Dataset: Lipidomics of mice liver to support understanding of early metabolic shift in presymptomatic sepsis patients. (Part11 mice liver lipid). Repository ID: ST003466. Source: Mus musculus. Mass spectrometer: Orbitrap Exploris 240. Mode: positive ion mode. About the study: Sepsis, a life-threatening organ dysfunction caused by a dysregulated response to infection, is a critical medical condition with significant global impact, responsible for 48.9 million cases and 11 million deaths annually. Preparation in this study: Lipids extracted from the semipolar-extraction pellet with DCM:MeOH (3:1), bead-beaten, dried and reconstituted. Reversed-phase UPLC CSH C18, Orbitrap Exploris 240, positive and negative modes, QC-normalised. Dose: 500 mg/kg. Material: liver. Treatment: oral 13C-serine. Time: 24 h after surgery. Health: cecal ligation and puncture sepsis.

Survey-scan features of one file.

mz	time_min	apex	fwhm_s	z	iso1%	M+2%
892.542	3.13	1.4e5	31	1	58	-
284.295	3.13	1.4e5	4	-	-	-
613.444	3.13	1.3e5	4	-	-	-
1034.678	3.13	1.2e5	6	-	-	-
805.568	3.13	1.2e5	3	-	-	-
769.574	3.14	1.3e6	3	1	40	12
359.316	3.14	1.1e6	4	1	26	-
341.305	3.14	1.1e6	3	1	25	-
791.548	3.14	7.5e5	4	1	48	38
371.240	3.14	7.0e5	5	1	22	-
853.539	3.14	6.4e5	4	1	55	20
397.272	3.14	6.2e5	5	1	24	-
785.598	3.14	4.1e5	3	1	61	40
557.443	3.14	4.1e5	3	-	-	-
770.535	3.14	4.0e5	3	1	50	-
768.651	3.14	3.7e5	3	-	-	-
818.566	3.14	3.6e5	3	1	39	-
768.578	3.14	3.4e5	3	-	-	-
762.569	3.14	3.3e5	5	-	-	-
718.501	3.14	3.1e5	5	1	44	-
331.248	3.14	2.5e5	5	-	-	-
931.533	3.14	2.4e5	4	1	46	-
236.168	3.14	2.4e5	6	-	-	-
871.543	3.14	2.3e5	4	1	50	-
1006.719	3.14	2.0e5	6	1	53	-
838.560	3.14	1.9e5	4	-	-	-
484.384	3.14	1.7e5	45	1	31	-
854.489	3.14	1.5e5	3	1	67	-
859.538	3.14	1.5e5	5	-	-	-
857.496	3.14	1.3e5	3	-	-	-
558.422	3.14	1.3e5	27	-	-	-
725.610	3.14	1.3e5	3	-	-	-
426.343	3.14	1.2e5	39	-	-	-
790.557	3.14	1.2e5	4	-	-	-
741.582	3.15	1.1e6	3	1	44	-
202.078	3.15	1.1e6	5	1	19	-
846.549	3.15	5.6e5	4	1	33	-
429.279	3.15	4.5e5	6	1	32	-
427.290	3.15	4.3e5	5	1	34	-
780.516	3.15	3.8e5	4	1	51	23
875.521	3.15	3.3e5	4	1	69	-
825.534	3.15	2.9e5	3	1	64	-
848.515	3.15	2.4e5	6	1	82	26
376.342	3.15	2.1e5	3	-	-	-
203.086	3.15	2.1e5	5	-	-	-
654.332	3.15	2.1e5	5	1	38	-
870.553	3.15	2.0e5	5	-	-	-
869.562	3.15	1.7e5	3	-	-	-
788.544	3.15	1.7e5	3	-	-	-
453.254	3.15	1.6e5	5	-	-	-
760.647	3.15	1.6e5	3	-	-	-
518.369	3.15	1.6e5	5	-	-	-
710.394	3.15	1.5e5	7	1	49	-
527.220	3.16	3.6e5	6	1	25	-
579.244	3.16	2.8e5	6	1	31	-
501.227	3.16	2.4e5	7	-	-	-
465.250	3.16	2.1e5	5	-	-	-
274.274	3.16	1.8e5	46	-	-	-
514.395	3.16	1.6e5	20	-	-	-
573.226	3.16	1.5e5	6	-	-	-
716.437	3.16	1.3e5	32	1	49	-
784.684	3.17	5.7e5	5	1	43	14
769.672	3.17	3.9e5	5	-	-	-
797.702	3.17	3.8e5	6	-	-	-
228.105	3.17	1.4e5	45	-	-	-
497.267	3.17	1.2e5	6	-	-	-
480.405	3.19	5.2e5	3	1	35	45
424.342	3.19	3.3e5	4	1	29	-
452.374	3.19	3.0e5	3	-	-	-
336.326	3.19	1.3e5	4	-	-	-
614.143	3.20	6.2e5	4	1	54	40
716.401	3.20	1.8e5	3	1	43	-
304.300	3.20	1.6e5	45	1	26	-
772.464	3.20	1.6e5	5	1	60	-
550.236	3.23	4.6e5	3	1	47	26
429.089	3.23	2.3e5	4	1	43	-
505.178	3.23	1.3e5	3	-	-	-
449.115	3.23	1.3e5	3	-	-	-
464.374	3.24	1.6e5	4	1	33	28
814.559	3.25	2.0e5	12	1	49	-
391.284	3.25	1.7e5	4	1	28	-
413.266	3.25	1.7e5	4	1	25	-
496.421	3.25	1.4e5	45	-	-	-
554.176	3.26	9.1e5	4	1	47	34
582.207	3.26	6.1e5	3	1	52	27
519.139	3.26	5.1e5	4	1	48	31
575.105	3.26	3.1e5	3	1	31	31
559.131	3.26	2.5e5	4	-	-	-
503.108	3.26	1.8e5	4	1	48	33
447.099	3.26	1.6e5	3	-	-	-
560.133	3.26	1.5e5	4	-	-	-
596.223	3.26	1.5e5	5	-	-	-
418.880	3.26	1.4e5	32	-	-	-
524.130	3.27	1.4e5	4	-	-	-
656.226	3.28	1.9e5	9	-	-	-
521.117	3.28	1.6e5	3	1	47	-
611.168	3.28	1.6e5	4	1	52	44
614.484	3.28	1.3e5	45	-	-	-
568.192	3.28	1.3e5	3	1	55	-
214.918	3.30	2.2e5	33	-	-	-
444.405	3.32	7.0e5	3	1	32	-
409.272	3.32	3.8e5	3	1	23	-
430.389	3.32	3.7e5	4	1	28	-
416.374	3.33	9.1e5	3	1	27	-
259.190	3.33	4.4e5	3	1	14	-
452.446	3.40	1.9e5	4	1	32	-
371.101	3.43	1.1e6	4	1	29	17
478.178	3.43	9.3e5	4	1	45	26
297.082	3.43	2.1e5	4	1	26	-
656.226	3.44	2.7e5	3	1	53	-
431.068	3.44	1.3e5	4	1	41	-
538.145	3.45	3.0e5	4	1	55	37
630.173	3.45	1.3e5	3	1	61	-
521.118	3.45	1.3e5	4	1	49	34
593.158	3.45	1.3e5	4	1	59	33
490.426	3.46	2.1e5	6	1	33	-
694.400	3.46	1.3e5	3	1	42	-
658.204	3.46	1.2e5	3	-	-	-
512.467	3.51	1.3e5	4	-	-	-
411.344	3.53	1.5e5	4	1	26	-
904.627	3.54	1.3e5	4	1	56	-
546.407	3.55	5.8e5	4	1	34	-
368.425	3.55	5.2e5	5	1	29	-
473.318	3.55	3.9e5	3	1	34	-
518.375	3.55	1.7e5	4	1	39	-
567.177	3.56	2.1e5	4	-	-	-
584.451	3.56	1.5e5	3	1	32	-
568.174	3.56	1.3e5	3	1	44	-
566.176	3.57	3.4e5	4	-	-	-
299.062	3.57	1.7e5	5	1	26	-
478.178	3.62	1.7e5	3	1	37	19
355.070	3.62	1.5e5	4	1	27	-
362.298	3.63	8.9e5	4	2	47	-
484.436	3.64	1.5e5	5	1	32	-
562.402	3.65	2.2e5	3	1	35	-
489.313	3.65	1.3e5	4	1	42	-
838.559	3.67	5.8e5	10	1	56	22
759.569	3.67	1.5e5	7	-	-	-
459.302	3.69	1.2e6	3	1	33	-
476.329	3.69	1.2e6	4	1	30	-
504.360	3.69	1.1e6	4	1	32	7
518.376	3.69	5.5e5	4	1	36	-
481.284	3.69	3.6e5	3	1	27	-
497.258	3.69	2.0e5	3	1	31	-
560.423	3.69	1.6e5	3	-	-	-
220.935	3.69	1.3e5	31	-	-	-
407.316	3.69	1.2e5	3	-	-	-
338.342	3.71	1.9e5	11	-	-	-
388.394	3.73	1.1e6	58	-	-	-
360.363	3.73	6.3e5	102	-	-	-
227.450	3.73	6.2e5	4	-	-	-
778.582	3.73	4.5e5	6	-	-	-
739.886	3.73	4.4e5	5	3	90	-
355.070	3.74	1.3e6	3	1	30	-
729.225	3.74	9.9e5	5	-	-	-
429.089	3.74	9.7e5	3	-	-	-
297.082	3.74	6.1e5	5	-	-	-
889.499	3.74	6.0e5	4	-	-	-
905.464	3.74	6.0e5	4	-	-	-
759.236	3.74	4.6e5	5	-	-	-
746.221	3.74	4.6e5	5	-	-	-
868.520	3.74	4.3e5	5	-	-	-
299.062	3.74	4.3e5	5	-	-	-
701.527	3.74	4.2e5	5	-	-	-
447.118	3.75	1.3e6	3	-	-	-
315.093	3.75	1.3e6	3	-	-	-
716.229	3.75	1.0e6	3	1	56	64
359.029	3.75	4.1e5	4	-	-	-
225.043	3.75	3.5e5	4	-	-	-
316.093	3.75	3.4e5	5	-	-	-
628.195	3.76	1.0e6	5	1	64	-
656.227	3.76	8.5e5	6	-	-	-
463.131	3.76	5.5e5	5	-	-	-
633.151	3.76	3.6e5	3	-	-	-
594.158	3.77	1.2e6	5	1	47	-
645.434	3.80	2.6e5	5	-	-	-
778.916	3.80	2.2e5	7	-	-	-
668.510	3.80	1.6e5	5	-	-	-
512.416	3.80	1.4e5	57	-	-	-
681.845	3.80	1.4e5	5	-	-	-
643.485	3.80	1.2e5	4	-	-	-
791.563	3.81	8.9e5	10	1	36	11
484.384	3.81	1.2e5	55	-	-	-
772.547	3.82	1.3e5	4	-	-	-
354.409	3.83	3.6e5	5	1	27	-
389.397	3.83	2.6e5	57	1	16	-
816.573	3.83	2.2e5	11	1	43	-
544.391	3.83	1.6e5	5	1	39	16
796.511	3.83	1.3e5	5	1	54	-
572.421	3.84	5.1e5	6	1	40	-
499.334	3.84	3.2e5	6	1	27	-
814.559	3.85	4.5e5	5	1	53	-
774.564	3.89	2.3e5	5	1	62	25
340.394	3.92	7.0e5	5	1	23	-
360.324	3.92	2.8e5	4	1	25	-
675.677	3.92	2.4e5	3	1	49	-
624.520	3.93	3.2e5	4	1	39	-
860.544	3.93	3.0e5	4	1	50	17
407.316	3.93	1.5e5	4	-	-	-
376.298	3.93	1.3e5	4	1	26	-
